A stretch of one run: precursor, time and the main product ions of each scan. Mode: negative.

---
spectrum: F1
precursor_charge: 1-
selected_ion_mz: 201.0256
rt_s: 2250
peak_list:
- [59.013, 100]
- [125.097, 21]
- [157.036, 8]
- [159.015, 4]
- [201.026, 7]

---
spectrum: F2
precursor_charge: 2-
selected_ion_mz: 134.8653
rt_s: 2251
peak_list:
- [107.050, 1]
- [122.908, 1]
- [134.865, 100]

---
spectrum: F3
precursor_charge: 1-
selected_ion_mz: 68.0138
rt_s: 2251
peak_list:
- [50.003, 51]
- [65.998, 2]
- [68.014, 100]

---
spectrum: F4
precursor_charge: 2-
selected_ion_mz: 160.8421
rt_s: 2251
peak_list:
- [59.013, 2]
- [79.914, 2]
- [80.860, 2]
- [91.633, 2]
- [100.760, 2]
- [111.190, 2]
- [116.986, 2]
- [145.891, 3]
- [160.842, 100]
- [179.181, 2]

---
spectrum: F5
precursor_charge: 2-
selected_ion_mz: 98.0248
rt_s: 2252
peak_list:
- [50.488, 1]
- [51.357, 1]
- [51.526, 1]
- [51.862, 1]
- [53.033, 1]
- [63.966, 1]
- [77.313, 1]
- [93.897, 1]
- [98.025, 100]

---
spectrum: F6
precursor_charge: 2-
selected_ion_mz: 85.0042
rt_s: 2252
peak_list:
- [53.284, 1]
- [53.475, 1]
- [56.708, 1]
- [57.993, 9]
- [73.945, 1]
- [74.207, 1]
- [75.335, 1]
- [79.017, 1]
- [85.004, 100]
- [89.631, 1]

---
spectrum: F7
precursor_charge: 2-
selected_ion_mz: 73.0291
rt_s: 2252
peak_list:
- [51.258, 1]
- [51.429, 1]
- [62.050, 1]
- [62.436, 1]
- [68.161, 1]
- [68.323, 1]
- [68.696, 1]
- [71.458, 1]
- [73.029, 100]
- [80.507, 1]

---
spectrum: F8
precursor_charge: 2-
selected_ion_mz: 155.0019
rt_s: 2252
peak_list:
- [59.013, 98]
- [95.050, 25]
- [109.066, 24]
- [111.082, 27]
- [113.679, 21]
- [125.582, 24]
- [130.659, 24]
- [136.628, 23]
- [168.992, 28]
- [172.958, 100]

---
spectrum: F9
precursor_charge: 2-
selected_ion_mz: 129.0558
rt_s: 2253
peak_list:
- [57.034, 31]
- [59.013, 57]
- [71.013, 4]
- [71.568, 4]
- [83.050, 7]
- [85.029, 9]
- [85.066, 26]
- [89.315, 4]
- [111.045, 30]
- [129.056, 100]

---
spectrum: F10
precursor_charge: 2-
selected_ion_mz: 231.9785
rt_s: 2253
peak_list:
- [59.013, 100]
- [187.989, 10]

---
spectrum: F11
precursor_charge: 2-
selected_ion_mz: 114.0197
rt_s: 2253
peak_list:
- [51.391, 4]
- [52.019, 4]
- [69.588, 3]
- [72.009, 4]
- [72.993, 10]
- [75.143, 4]
- [78.766, 3]
- [93.998, 3]
- [96.009, 100]
- [114.020, 29]

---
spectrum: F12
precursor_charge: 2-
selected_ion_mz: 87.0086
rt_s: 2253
peak_list:
- [57.999, 9]
- [65.272, 9]
- [67.575, 10]
- [69.167, 9]
- [72.589, 12]
- [77.645, 10]
- [77.649, 12]
- [87.009, 100]
- [93.835, 11]
- [104.124, 11]

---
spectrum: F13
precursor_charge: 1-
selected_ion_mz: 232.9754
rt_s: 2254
peak_list:
- [59.013, 100]
- [188.986, 6]

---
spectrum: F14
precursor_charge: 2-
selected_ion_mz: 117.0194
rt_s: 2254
peak_list:
- [73.029, 100]
- [99.009, 9]
- [117.019, 26]

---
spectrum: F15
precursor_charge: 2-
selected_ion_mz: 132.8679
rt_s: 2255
peak_list:
- [71.013, 33]
- [72.993, 7]
- [89.024, 6]
- [115.004, 76]
- [132.868, 100]

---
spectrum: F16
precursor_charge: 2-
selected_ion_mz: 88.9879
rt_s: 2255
peak_list:
- [52.430, 5]
- [53.228, 5]
- [59.013, 100]
- [60.993, 79]
- [88.988, 41]

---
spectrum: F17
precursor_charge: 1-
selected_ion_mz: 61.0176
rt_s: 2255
peak_list:
- [60.988, 10]
- [60.993, 4]
- [61.018, 100]

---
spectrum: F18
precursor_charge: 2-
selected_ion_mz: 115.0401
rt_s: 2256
peak_list:
- [59.013, 25]
- [71.013, 5]
- [71.050, 100]
- [73.040, 4]
- [97.029, 12]
- [115.040, 54]

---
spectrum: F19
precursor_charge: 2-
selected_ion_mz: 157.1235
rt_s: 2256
peak_list:
- [59.013, 4]
- [75.008, 3]
- [97.066, 8]
- [111.081, 2]
- [112.923, 2]
- [113.061, 2]
- [113.097, 9]
- [139.077, 7]
- [157.124, 100]
- [178.892, 2]

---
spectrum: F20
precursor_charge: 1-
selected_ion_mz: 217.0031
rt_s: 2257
peak_list:
- [59.013, 100]
- [174.993, 47]
- [217.003, 9]

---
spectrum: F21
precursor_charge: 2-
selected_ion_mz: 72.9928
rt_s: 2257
peak_list:
- [51.945, 1]
- [56.170, 1]
- [58.760, 1]
- [63.618, 1]
- [72.993, 100]
- [80.756, 1]
- [89.941, 1]

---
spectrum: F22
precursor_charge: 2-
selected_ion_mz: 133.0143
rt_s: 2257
peak_list:
- [71.013, 38]
- [72.993, 7]
- [89.024, 7]
- [115.004, 100]
- [133.014, 41]

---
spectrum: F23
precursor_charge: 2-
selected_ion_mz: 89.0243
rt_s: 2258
peak_list:
- [53.092, 2]
- [57.420, 2]
- [57.467, 3]
- [59.013, 50]
- [60.993, 24]
- [71.477, 2]
- [73.658, 2]
- [76.941, 3]
- [89.024, 100]
- [102.513, 3]

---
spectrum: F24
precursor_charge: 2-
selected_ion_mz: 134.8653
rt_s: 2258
peak_list:
- [76.970, 1]
- [80.941, 1]
- [91.632, 1]
- [91.634, 1]
- [94.980, 1]
- [134.866, 100]

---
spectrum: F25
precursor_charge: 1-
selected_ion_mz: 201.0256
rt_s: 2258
peak_list:
- [59.013, 100]
- [125.097, 23]
- [157.036, 10]
- [201.026, 6]

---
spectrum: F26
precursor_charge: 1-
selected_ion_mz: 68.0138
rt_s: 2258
peak_list:
- [50.003, 53]
- [65.998, 2]
- [68.014, 100]

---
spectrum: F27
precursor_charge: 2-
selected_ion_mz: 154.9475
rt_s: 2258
peak_list:
- [59.013, 9]
- [72.993, 2]
- [79.335, 2]
- [86.853, 2]
- [109.040, 2]
- [113.645, 2]
- [139.892, 2]
- [147.586, 2]
- [154.948, 100]
- [172.958, 4]

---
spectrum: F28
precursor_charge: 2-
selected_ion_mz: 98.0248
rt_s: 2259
peak_list:
- [50.756, 1]
- [65.738, 1]
- [71.013, 1]
- [79.685, 1]
- [85.176, 1]
- [88.022, 1]
- [91.634, 1]
- [93.615, 1]
- [98.025, 100]
- [118.551, 1]

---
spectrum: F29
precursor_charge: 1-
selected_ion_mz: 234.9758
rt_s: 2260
peak_list:
- [59.013, 100]
- [131.973, 9]
- [175.963, 5]

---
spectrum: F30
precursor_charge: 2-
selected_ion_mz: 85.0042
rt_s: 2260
peak_list:
- [52.611, 1]
- [57.993, 12]
- [62.580, 1]
- [63.938, 1]
- [70.250, 1]
- [73.313, 1]
- [74.158, 1]
- [76.307, 1]
- [85.004, 100]
- [98.468, 1]

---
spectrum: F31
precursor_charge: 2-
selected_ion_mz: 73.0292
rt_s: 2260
peak_list:
- [52.057, 1]
- [52.208, 1]
- [57.775, 1]
- [60.898, 1]
- [61.322, 1]
- [73.029, 100]
- [74.552, 1]
- [81.516, 1]
- [82.584, 1]

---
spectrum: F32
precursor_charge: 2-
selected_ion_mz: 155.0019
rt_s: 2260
peak_list:
- [59.013, 100]
- [79.360, 23]
- [91.633, 24]
- [95.050, 35]
- [100.561, 22]
- [108.631, 24]
- [111.081, 76]
- [113.061, 31]
- [143.683, 23]
- [172.958, 32]

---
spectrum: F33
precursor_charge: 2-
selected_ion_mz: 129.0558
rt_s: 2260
peak_list:
- [57.034, 31]
- [59.013, 51]
- [83.050, 18]
- [85.029, 5]
- [85.066, 28]
- [93.821, 4]
- [111.045, 35]
- [119.833, 4]
- [129.056, 100]
- [148.768, 4]

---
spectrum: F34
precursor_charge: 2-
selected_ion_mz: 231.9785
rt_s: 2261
peak_list:
- [59.013, 100]
- [187.989, 8]

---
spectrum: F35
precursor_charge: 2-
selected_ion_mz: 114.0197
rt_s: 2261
peak_list:
- [52.019, 10]
- [72.009, 9]
- [72.993, 29]
- [96.009, 100]
- [103.960, 5]
- [109.768, 5]
- [114.020, 47]
- [117.551, 5]
- [126.696, 5]
- [133.781, 6]

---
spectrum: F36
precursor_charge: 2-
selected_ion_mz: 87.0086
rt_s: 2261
peak_list:
- [51.274, 9]
- [52.360, 9]
- [57.041, 10]
- [58.402, 10]
- [60.373, 8]
- [66.178, 9]
- [81.623, 9]
- [85.314, 11]
- [87.009, 100]
- [89.450, 11]

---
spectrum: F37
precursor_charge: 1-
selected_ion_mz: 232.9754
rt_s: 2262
peak_list:
- [59.013, 100]
- [188.986, 6]

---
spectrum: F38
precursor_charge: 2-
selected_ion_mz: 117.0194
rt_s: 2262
peak_list:
- [73.029, 100]
- [99.009, 10]
- [117.019, 26]

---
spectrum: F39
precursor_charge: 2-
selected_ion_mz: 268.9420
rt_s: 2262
peak_list:
- [164.931, 49]
- [166.911, 100]
- [182.942, 15]
- [184.921, 35]
- [208.921, 62]
- [226.932, 100]

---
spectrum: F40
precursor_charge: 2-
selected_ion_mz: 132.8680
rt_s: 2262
peak_list:
- [71.013, 44]
- [72.993, 9]
- [89.024, 6]
- [115.004, 95]
- [132.868, 100]

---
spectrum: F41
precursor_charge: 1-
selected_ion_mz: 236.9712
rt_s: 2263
peak_list:
- [59.013, 100]
- [133.968, 11]
- [177.958, 6]
- [194.982, 10]

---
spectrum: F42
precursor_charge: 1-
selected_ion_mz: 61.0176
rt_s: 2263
peak_list:
- [60.988, 9]
- [60.993, 4]
- [61.018, 100]

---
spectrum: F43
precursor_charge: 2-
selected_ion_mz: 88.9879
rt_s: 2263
peak_list:
- [59.013, 100]
- [60.993, 51]
- [66.722, 4]
- [67.528, 4]
- [68.112, 4]
- [76.765, 4]
- [88.988, 23]
- [99.635, 4]
- [103.114, 4]
- [106.436, 5]

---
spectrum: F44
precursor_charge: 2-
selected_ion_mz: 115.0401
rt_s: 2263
peak_list:
- [59.013, 18]
- [71.014, 15]
- [71.050, 100]
- [91.633, 4]
- [97.029, 13]
- [115.040, 49]

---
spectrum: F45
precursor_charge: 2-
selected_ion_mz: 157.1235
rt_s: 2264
peak_list:
- [59.013, 3]
- [75.008, 7]
- [97.066, 13]
- [111.082, 4]
- [112.923, 3]
- [113.061, 2]
- [113.097, 6]
- [114.989, 3]
- [139.077, 9]
- [157.124, 100]

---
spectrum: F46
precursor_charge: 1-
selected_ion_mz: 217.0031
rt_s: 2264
peak_list:
- [59.013, 100]
- [174.993, 43]
- [217.003, 8]

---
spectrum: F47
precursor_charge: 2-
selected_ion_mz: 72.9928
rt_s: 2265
peak_list:
- [51.220, 1]
- [54.018, 1]
- [57.401, 1]
- [58.217, 1]
- [58.260, 1]
- [63.286, 1]
- [72.993, 100]
- [80.261, 1]

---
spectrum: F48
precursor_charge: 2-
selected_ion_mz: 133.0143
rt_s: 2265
peak_list:
- [71.013, 45]
- [72.993, 11]
- [89.024, 8]
- [115.004, 100]
- [133.014, 45]

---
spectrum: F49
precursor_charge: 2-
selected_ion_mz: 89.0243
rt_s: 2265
peak_list:
- [58.825, 2]
- [59.013, 56]
- [60.993, 33]
- [66.237, 2]
- [77.279, 3]
- [79.483, 2]
- [89.024, 100]
- [90.787, 2]
- [95.012, 3]
- [97.917, 2]

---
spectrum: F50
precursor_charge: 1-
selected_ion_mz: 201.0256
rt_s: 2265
peak_list:
- [59.013, 100]
- [125.097, 22]
- [157.036, 7]
- [201.026, 6]

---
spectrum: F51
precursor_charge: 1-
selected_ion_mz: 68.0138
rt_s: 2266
peak_list:
- [50.003, 56]
- [68.014, 100]

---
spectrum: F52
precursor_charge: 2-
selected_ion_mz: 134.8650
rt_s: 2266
peak_list:
- [67.930, 1]
- [73.120, 1]
- [75.162, 1]
- [76.970, 1]
- [91.055, 1]
- [94.871, 1]
- [102.743, 1]
- [103.080, 1]
- [133.099, 1]
- [134.866, 100]

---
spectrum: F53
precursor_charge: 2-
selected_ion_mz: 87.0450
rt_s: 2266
peak_list:
- [52.278, 5]
- [61.646, 4]
- [68.991, 4]
- [84.102, 5]
- [87.045, 100]
- [94.222, 5]
- [94.634, 4]
- [102.384, 4]
- [102.743, 5]

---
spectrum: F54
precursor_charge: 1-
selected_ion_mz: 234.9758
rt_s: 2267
peak_list:
- [59.013, 100]
- [131.973, 9]
- [175.963, 7]

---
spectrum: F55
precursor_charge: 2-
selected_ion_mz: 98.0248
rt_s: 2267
peak_list:
- [57.876, 1]
- [72.004, 1]
- [77.351, 1]
- [77.738, 1]
- [82.595, 1]
- [87.889, 1]
- [90.942, 1]
- [95.732, 1]
- [98.025, 100]
- [101.253, 1]

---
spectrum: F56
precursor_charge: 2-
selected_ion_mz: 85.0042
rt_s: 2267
peak_list:
- [57.993, 13]
- [63.411, 1]
- [63.602, 2]
- [66.025, 2]
- [85.004, 100]
- [88.218, 2]
- [88.786, 2]
- [93.572, 1]
- [97.132, 1]
- [97.647, 1]

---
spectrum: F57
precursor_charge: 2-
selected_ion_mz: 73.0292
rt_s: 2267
peak_list:
- [54.850, 1]
- [66.129, 1]
- [68.785, 1]
- [70.629, 1]
- [73.029, 100]
- [81.891, 1]
- [86.639, 1]

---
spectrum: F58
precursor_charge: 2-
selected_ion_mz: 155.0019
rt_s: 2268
peak_list:
- [56.475, 21]
- [59.013, 100]
- [72.993, 24]
- [110.872, 23]
- [111.082, 33]
- [120.334, 22]
- [123.543, 23]
- [149.463, 22]
- [152.298, 22]
- [172.958, 56]

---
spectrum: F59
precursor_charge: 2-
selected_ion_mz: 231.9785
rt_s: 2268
peak_list:
- [59.013, 100]
- [187.989, 6]

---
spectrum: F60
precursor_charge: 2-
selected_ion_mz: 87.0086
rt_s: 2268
peak_list:
- [50.771, 10]
- [53.186, 11]
- [55.912, 12]
- [63.457, 12]
- [64.098, 12]
- [68.714, 13]
- [71.043, 12]
- [87.009, 100]
- [93.850, 13]

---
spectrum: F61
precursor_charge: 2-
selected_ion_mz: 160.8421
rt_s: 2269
peak_list:
- [73.029, 4]
- [74.125, 2]
- [78.664, 2]
- [88.954, 2]
- [91.633, 3]
- [98.616, 2]
- [119.925, 2]
- [145.891, 4]
- [152.296, 2]
- [160.842, 100]

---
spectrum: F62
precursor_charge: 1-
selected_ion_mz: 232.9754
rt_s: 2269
peak_list:
- [59.013, 100]
- [188.986, 6]

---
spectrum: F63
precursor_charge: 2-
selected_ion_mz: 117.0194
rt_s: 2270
peak_list:
- [73.029, 100]
- [99.009, 11]
- [117.019, 28]

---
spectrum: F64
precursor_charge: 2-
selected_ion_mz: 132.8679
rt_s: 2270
peak_list:
- [71.013, 37]
- [72.993, 8]
- [89.024, 5]
- [115.004, 80]
- [132.868, 100]

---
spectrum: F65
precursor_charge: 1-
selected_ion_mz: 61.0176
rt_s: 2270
peak_list:
- [60.988, 10]
- [60.993, 6]
- [61.018, 100]

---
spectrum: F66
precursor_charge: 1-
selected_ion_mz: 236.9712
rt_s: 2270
peak_list:
- [59.013, 100]
- [133.968, 10]
- [177.958, 6]
- [194.982, 10]

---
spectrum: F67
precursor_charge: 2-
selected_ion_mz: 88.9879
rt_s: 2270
peak_list:
- [59.013, 100]
- [59.735, 4]
- [60.993, 52]
- [68.784, 4]
- [71.527, 4]
- [76.044, 4]
- [77.481, 4]
- [87.324, 4]
- [88.988, 44]
- [97.423, 4]

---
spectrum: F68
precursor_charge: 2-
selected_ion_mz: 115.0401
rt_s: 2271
peak_list:
- [59.013, 18]
- [71.013, 14]
- [71.050, 100]
- [73.040, 3]
- [97.029, 10]
- [115.040, 59]

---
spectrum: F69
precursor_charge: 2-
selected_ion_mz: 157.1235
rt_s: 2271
peak_list:
- [59.013, 4]
- [75.008, 4]
- [95.050, 2]
- [97.066, 7]
- [112.923, 3]
- [113.061, 2]
- [113.097, 8]
- [139.076, 10]
- [149.520, 2]
- [157.124, 100]

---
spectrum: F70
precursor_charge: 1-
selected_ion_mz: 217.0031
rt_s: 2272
peak_list:
- [59.013, 100]
- [174.993, 43]
- [217.003, 10]

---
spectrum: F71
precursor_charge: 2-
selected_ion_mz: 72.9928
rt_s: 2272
peak_list:
- [51.495, 1]
- [54.472, 1]
- [55.970, 1]
- [58.064, 1]
- [58.317, 1]
- [59.769, 1]
- [60.942, 1]
- [67.371, 1]
- [72.993, 100]
- [82.884, 1]

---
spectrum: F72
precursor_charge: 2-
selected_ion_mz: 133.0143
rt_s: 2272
peak_list:
- [59.013, 4]
- [71.013, 48]
- [72.993, 10]
- [89.024, 7]
- [115.004, 100]
- [133.014, 47]

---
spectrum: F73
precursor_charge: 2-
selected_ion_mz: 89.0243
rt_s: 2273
peak_list:
- [55.994, 3]
- [56.503, 3]
- [59.013, 62]
- [60.993, 40]
- [64.946, 3]
- [81.685, 3]
- [89.024, 100]

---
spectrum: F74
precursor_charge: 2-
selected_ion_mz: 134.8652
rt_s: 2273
peak_list:
- [71.840, 1]
- [76.970, 1]
- [91.055, 1]
- [91.632, 1]
- [134.866, 100]

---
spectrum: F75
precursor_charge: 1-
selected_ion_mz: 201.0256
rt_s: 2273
peak_list:
- [59.013, 100]
- [125.097, 22]
- [157.036, 7]
- [201.026, 7]

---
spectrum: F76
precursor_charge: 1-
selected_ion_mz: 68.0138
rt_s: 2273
peak_list:
- [50.003, 48]
- [68.014, 100]

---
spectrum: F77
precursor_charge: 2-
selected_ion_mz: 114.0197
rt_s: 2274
peak_list:
- [52.019, 11]
- [72.009, 25]
- [72.490, 7]
- [72.993, 10]
- [86.883, 6]
- [93.956, 6]
- [96.009, 100]
- [101.991, 7]
- [114.020, 39]
- [133.284, 7]

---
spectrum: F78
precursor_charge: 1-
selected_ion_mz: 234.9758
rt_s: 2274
peak_list:
- [59.013, 100]
- [131.973, 10]
- [175.963, 7]

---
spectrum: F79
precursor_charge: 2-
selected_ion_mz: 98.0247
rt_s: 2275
peak_list:
- [54.941, 1]
- [57.902, 1]
- [62.522, 1]
- [70.029, 1]
- [71.014, 1]
- [77.098, 1]
- [87.134, 1]
- [91.634, 1]
- [98.025, 100]
- [100.939, 1]

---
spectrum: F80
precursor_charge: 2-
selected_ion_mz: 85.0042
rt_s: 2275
peak_list:
- [57.031, 1]
- [57.993, 8]
- [61.541, 1]
- [62.359, 1]
- [64.422, 1]
- [69.802, 1]
- [72.888, 1]
- [85.004, 100]
- [90.138, 1]
- [96.762, 2]

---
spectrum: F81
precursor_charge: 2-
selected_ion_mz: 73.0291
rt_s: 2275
peak_list:
- [51.057, 1]
- [51.514, 1]
- [58.026, 1]
- [58.326, 1]
- [62.189, 1]
- [73.029, 100]
- [86.664, 1]

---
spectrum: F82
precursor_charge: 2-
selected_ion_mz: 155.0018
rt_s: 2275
peak_list:
- [59.013, 100]
- [72.993, 51]
- [84.240, 44]
- [90.712, 44]
- [95.857, 45]
- [100.160, 44]
- [103.037, 48]
- [137.061, 57]
- [139.892, 73]
- [172.958, 85]

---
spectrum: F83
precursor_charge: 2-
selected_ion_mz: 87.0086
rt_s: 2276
peak_list:
- [50.244, 8]
- [57.016, 9]
- [66.131, 10]
- [69.505, 9]
- [73.422, 12]
- [74.224, 10]
- [78.511, 10]
- [87.009, 100]
- [91.633, 25]

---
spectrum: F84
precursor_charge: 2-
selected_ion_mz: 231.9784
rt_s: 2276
peak_list:
- [59.013, 100]
- [187.989, 7]

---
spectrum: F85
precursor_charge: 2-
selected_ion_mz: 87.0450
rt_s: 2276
peak_list:
- [50.757, 3]
- [56.610, 4]
- [57.381, 3]
- [61.638, 5]
- [62.456, 4]
- [72.421, 5]
- [72.894, 4]
- [87.045, 100]
- [90.335, 4]

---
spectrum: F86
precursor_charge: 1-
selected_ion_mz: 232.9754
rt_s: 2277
peak_list:
- [59.013, 100]
- [188.986, 6]

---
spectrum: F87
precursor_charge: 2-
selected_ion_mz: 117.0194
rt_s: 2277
peak_list:
- [73.029, 100]
- [99.009, 11]
- [117.019, 27]

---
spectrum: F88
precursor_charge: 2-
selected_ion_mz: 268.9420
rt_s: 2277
peak_list:
- [164.931, 44]
- [166.911, 100]
- [182.942, 13]
- [184.921, 37]
- [208.921, 68]
- [226.932, 96]

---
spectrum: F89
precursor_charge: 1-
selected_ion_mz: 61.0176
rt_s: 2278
peak_list:
- [60.988, 10]
- [60.993, 5]
- [61.018, 100]

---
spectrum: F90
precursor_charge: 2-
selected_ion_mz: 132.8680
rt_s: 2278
peak_list:
- [71.013, 33]
- [72.993, 8]
- [89.024, 6]
- [115.004, 72]
- [132.868, 100]

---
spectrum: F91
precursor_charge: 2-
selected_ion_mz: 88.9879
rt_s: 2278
peak_list:
- [58.480, 4]
- [59.013, 100]
- [60.993, 48]
- [62.599, 4]
- [68.349, 4]
- [77.559, 4]
- [84.635, 5]
- [88.988, 32]
- [98.925, 4]
- [99.549, 5]

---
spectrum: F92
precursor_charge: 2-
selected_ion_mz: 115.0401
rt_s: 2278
peak_list:
- [59.013, 20]
- [71.013, 19]
- [71.050, 100]
- [73.029, 3]
- [73.040, 4]
- [97.030, 15]
- [115.040, 58]

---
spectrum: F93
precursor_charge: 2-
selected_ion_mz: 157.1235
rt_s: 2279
peak_list:
- [59.013, 3]
- [75.008, 7]
- [81.504, 1]
- [94.194, 1]
- [97.066, 11]
- [112.922, 2]
- [113.061, 2]
- [113.097, 10]
- [139.077, 7]
- [157.123, 100]

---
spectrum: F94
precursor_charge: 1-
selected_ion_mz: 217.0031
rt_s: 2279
peak_list:
- [59.013, 100]
- [174.993, 46]
- [217.003, 8]

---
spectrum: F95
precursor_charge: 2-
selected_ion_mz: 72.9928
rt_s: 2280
peak_list:
- [52.780, 1]
- [65.885, 1]
- [66.699, 1]
- [72.993, 100]
- [75.026, 1]
- [75.266, 1]
- [80.003, 1]
- [87.633, 1]

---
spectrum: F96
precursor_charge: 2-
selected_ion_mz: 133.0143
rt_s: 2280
peak_list:
- [71.013, 39]
- [72.993, 9]
- [89.024, 5]
- [115.004, 100]
- [133.014, 43]

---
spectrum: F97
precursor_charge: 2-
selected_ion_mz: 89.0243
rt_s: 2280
peak_list:
- [53.126, 2]
- [56.445, 2]
- [57.059, 3]
- [59.013, 54]
- [60.993, 33]
- [69.518, 3]
- [81.361, 3]
- [86.662, 2]
- [89.024, 100]
- [105.625, 3]

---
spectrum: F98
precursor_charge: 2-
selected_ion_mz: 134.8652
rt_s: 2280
peak_list:
- [63.900, 1]
- [76.970, 1]
- [83.157, 1]
- [91.055, 1]
- [91.633, 1]
- [98.568, 1]
- [118.769, 1]
- [134.865, 100]
- [150.945, 1]
- [150.970, 1]

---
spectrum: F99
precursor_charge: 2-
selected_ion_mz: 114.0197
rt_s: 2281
peak_list:
- [52.019, 11]
- [54.538, 4]
- [72.009, 6]
- [72.993, 22]
- [89.045, 4]
- [93.113, 5]
- [96.009, 100]
- [98.574, 5]
- [114.020, 39]
- [121.073, 4]

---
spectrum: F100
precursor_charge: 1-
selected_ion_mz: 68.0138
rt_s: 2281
peak_list:
- [50.003, 56]
- [65.998, 2]
- [68.014, 100]

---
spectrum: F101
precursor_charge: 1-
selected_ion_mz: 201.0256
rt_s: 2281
peak_list:
- [59.013, 100]
- [125.097, 30]
- [139.113, 4]
- [157.036, 7]
- [201.026, 7]

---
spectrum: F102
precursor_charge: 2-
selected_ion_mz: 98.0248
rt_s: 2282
peak_list:
- [53.106, 1]
- [53.347, 1]
- [53.671, 1]
- [55.162, 1]
- [55.181, 1]
- [74.895, 1]
- [82.762, 1]
- [90.470, 1]
- [98.025, 100]

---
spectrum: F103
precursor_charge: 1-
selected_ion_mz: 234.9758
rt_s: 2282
peak_list:
- [59.013, 100]
- [131.973, 8]
- [175.963, 6]

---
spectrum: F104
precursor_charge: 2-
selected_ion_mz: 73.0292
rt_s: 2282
peak_list:
- [56.880, 1]
- [57.215, 1]
- [59.990, 1]
- [63.823, 1]
- [73.029, 100]
- [78.197, 1]

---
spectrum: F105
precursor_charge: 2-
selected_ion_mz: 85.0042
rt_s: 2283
peak_list:
- [57.993, 9]
- [59.710, 1]
- [60.287, 1]
- [65.583, 2]
- [66.457, 1]
- [74.682, 1]
- [85.004, 100]
- [88.428, 2]
- [91.633, 3]
- [98.627, 1]

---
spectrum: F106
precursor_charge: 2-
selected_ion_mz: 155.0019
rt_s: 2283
peak_list:
- [59.013, 95]
- [60.468, 25]
- [64.187, 25]
- [104.287, 26]
- [111.082, 34]
- [121.160, 25]
- [139.892, 28]
- [148.828, 27]
- [166.083, 26]
- [172.958, 100]

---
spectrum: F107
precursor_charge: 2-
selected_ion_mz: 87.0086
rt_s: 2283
peak_list:
- [52.122, 11]
- [56.483, 10]
- [58.091, 12]
- [65.812, 12]
- [78.410, 11]
- [87.009, 100]
- [88.949, 12]
- [91.632, 19]
- [91.635, 14]
- [103.905, 11]

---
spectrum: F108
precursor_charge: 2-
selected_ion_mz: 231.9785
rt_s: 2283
peak_list:
- [59.013, 100]
- [187.989, 8]

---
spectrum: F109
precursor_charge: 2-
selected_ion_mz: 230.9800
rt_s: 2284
peak_list:
- [59.013, 100]
- [72.993, 4]

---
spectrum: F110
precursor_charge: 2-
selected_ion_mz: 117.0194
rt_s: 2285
peak_list:
- [73.029, 100]
- [99.009, 10]
- [117.019, 27]

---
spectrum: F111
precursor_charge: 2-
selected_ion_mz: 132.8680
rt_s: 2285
peak_list:
- [59.013, 2]
- [71.013, 35]
- [72.993, 8]
- [89.024, 6]
- [115.004, 76]
- [132.868, 100]

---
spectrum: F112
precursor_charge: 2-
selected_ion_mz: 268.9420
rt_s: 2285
peak_list:
- [164.931, 47]
- [166.911, 100]
- [182.942, 11]
- [184.921, 32]
- [208.921, 76]
- [226.932, 91]

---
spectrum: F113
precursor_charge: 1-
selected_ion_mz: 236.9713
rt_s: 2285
peak_list:
- [59.013, 100]
- [133.968, 9]
- [177.958, 7]
- [194.982, 10]

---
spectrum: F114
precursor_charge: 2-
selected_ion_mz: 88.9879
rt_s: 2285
peak_list:
- [59.013, 100]
- [60.993, 57]
- [68.544, 5]
- [72.066, 5]
- [77.307, 5]
- [85.128, 5]
- [88.988, 31]
- [97.767, 5]
- [101.218, 5]
- [103.988, 5]

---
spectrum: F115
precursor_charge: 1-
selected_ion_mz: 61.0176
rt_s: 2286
peak_list:
- [60.988, 11]
- [60.993, 5]
- [61.018, 100]

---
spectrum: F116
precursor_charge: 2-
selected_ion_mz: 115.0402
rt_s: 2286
peak_list:
- [59.013, 16]
- [71.013, 12]
- [71.050, 100]
- [73.029, 4]
- [91.633, 3]
- [97.030, 13]
- [115.040, 59]

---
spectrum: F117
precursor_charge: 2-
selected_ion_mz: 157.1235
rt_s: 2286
peak_list:
- [59.013, 6]
- [75.008, 6]
- [97.066, 11]
- [111.082, 2]
- [112.923, 3]
- [113.061, 2]
- [113.097, 8]
- [114.989, 2]
- [139.077, 12]
- [157.124, 100]

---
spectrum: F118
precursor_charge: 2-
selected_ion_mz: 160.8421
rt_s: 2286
peak_list:
- [64.647, 1]
- [99.327, 1]
- [102.394, 1]
- [121.964, 1]
- [123.937, 2]
- [127.456, 1]
- [128.782, 1]
- [133.507, 1]
- [145.891, 2]
- [160.842, 100]

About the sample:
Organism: Mus musculus
Instrument: Thermo Exactive Plus Orbitrap
Run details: time: 9 h; material: bone marrow-derived macrophages; genotype: wild type; treatment: medium control (no LPS, complete medium); method: HILIC, negative mode; chromatography: HILIC; XBridge BEH Amide (150 x 2.1mm, 2.5um)
Study: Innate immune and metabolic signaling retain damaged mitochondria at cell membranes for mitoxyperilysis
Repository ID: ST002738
